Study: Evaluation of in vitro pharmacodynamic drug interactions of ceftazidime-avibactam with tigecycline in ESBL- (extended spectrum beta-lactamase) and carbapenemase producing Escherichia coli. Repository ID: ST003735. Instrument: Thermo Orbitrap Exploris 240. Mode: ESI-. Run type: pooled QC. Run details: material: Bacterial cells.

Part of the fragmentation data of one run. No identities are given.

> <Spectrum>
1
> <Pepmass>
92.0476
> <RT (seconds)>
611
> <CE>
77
mz	Rel. Int.
42.832	0.10
55.377	0.10
55.452	0.11
65.015	0.21
71.517	0.09
92.048	1.00
//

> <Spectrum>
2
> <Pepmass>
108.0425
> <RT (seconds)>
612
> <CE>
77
mz	Rel. Int.
77.029	1.00
108.043	0.52
//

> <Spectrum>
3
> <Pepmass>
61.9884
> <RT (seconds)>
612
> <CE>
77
mz	Rel. Int.
45.994	0.09
61.988	1.00
//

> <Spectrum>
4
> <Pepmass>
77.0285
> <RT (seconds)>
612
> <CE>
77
mz	Rel. Int.
53.303	0.05
65.569	0.05
77.029	1.00
//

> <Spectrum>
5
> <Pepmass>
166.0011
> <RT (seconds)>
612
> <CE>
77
mz	Rel. Int.
41.948	0.13
47.569	0.12
58.617	0.12
88.651	0.12
102.209	0.11
108.043	1.00
//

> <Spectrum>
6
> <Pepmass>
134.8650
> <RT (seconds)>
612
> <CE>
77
mz	Rel. Int.
57.940	0.04
85.868	0.04
134.866	1.00
//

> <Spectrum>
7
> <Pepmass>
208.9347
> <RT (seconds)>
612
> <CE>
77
mz	Rel. Int.
49.240	0.72
54.405	0.73
58.258	0.73
61.989	0.96
62.814	0.75
69.388	0.90
70.560	1.00
71.464	0.72
91.391	0.74
188.192	0.88
//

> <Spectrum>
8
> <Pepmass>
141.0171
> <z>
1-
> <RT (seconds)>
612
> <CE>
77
mz	Rel. Int.
59.014	1.00
//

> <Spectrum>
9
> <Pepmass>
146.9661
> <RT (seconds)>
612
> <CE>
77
mz	Rel. Int.
45.994	0.05
61.988	1.00
//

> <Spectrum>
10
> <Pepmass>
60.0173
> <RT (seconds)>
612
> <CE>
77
mz	Rel. Int.
60.017	1.00
//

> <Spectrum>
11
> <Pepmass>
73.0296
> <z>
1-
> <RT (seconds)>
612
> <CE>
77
mz	Rel. Int.
73.030	1.00
//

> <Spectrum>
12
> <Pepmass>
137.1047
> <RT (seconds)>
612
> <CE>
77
mz	Rel. Int.
45.479	0.08
85.185	0.11
116.269	0.09
137.105	1.00
//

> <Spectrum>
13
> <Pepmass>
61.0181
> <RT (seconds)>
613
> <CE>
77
mz	Rel. Int.
61.018	1.00
//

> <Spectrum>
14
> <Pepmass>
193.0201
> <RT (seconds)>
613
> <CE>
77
mz	Rel. Int.
61.988	1.00
108.043	0.10
//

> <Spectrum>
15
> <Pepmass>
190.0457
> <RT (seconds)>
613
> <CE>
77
mz	Rel. Int.
77.029	0.26
108.043	1.00
//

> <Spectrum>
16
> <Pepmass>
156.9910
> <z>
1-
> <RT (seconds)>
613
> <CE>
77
mz	Rel. Int.
59.014	1.00
//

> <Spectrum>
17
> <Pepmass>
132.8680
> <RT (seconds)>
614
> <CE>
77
mz	Rel. Int.
45.846	0.05
95.713	0.04
96.296	0.05
132.868	1.00
//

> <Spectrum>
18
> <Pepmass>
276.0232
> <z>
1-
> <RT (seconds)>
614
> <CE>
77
mz	Rel. Int.
168.993	1.00
171.009	0.82
197.000	0.32
229.016	0.45
//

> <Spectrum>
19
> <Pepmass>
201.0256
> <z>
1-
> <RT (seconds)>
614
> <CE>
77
mz	Rel. Int.
59.014	1.00
157.036	0.05
201.026	0.06
//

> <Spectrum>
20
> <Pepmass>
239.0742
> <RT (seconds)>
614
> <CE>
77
mz	Rel. Int.
57.087	0.07
77.028	0.35
85.060	0.07
88.866	0.07
108.043	1.00
//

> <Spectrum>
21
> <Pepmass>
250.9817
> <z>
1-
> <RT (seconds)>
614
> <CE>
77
mz	Rel. Int.
71.527	0.88
72.566	1.00
75.656	0.97
188.242	0.96
231.667	0.99
240.045	0.96
//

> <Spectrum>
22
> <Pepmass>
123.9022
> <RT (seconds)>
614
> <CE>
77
mz	Rel. Int.
41.174	0.09
41.809	0.08
42.862	0.09
51.608	0.09
61.378	0.09
65.590	0.08
123.902	1.00
//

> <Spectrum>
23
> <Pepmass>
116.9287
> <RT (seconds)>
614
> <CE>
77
mz	Rel. Int.
40.957	0.09
73.030	0.07
99.926	0.32
116.929	1.00
//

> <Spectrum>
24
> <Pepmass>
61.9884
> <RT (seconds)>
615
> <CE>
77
mz	Rel. Int.
45.994	0.06
61.988	1.00
//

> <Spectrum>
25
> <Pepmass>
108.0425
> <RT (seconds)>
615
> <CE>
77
mz	Rel. Int.
77.029	1.00
108.043	0.45
//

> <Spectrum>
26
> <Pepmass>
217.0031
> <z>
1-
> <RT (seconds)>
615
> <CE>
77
mz	Rel. Int.
59.014	1.00
174.993	0.26
217.004	0.05
//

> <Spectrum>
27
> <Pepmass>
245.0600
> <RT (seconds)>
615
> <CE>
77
mz	Rel. Int.
60.915	0.07
61.988	0.57
98.063	0.09
143.056	0.10
160.082	1.00
196.818	0.08
//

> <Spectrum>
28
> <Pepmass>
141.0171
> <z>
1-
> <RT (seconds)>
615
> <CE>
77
mz	Rel. Int.
59.014	1.00
//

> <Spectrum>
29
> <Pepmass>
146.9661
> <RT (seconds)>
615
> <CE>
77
mz	Rel. Int.
45.994	0.04
61.988	1.00
//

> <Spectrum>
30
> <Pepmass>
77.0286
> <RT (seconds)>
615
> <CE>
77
mz	Rel. Int.
45.724	0.09
62.485	0.09
68.417	0.08
77.029	1.00
//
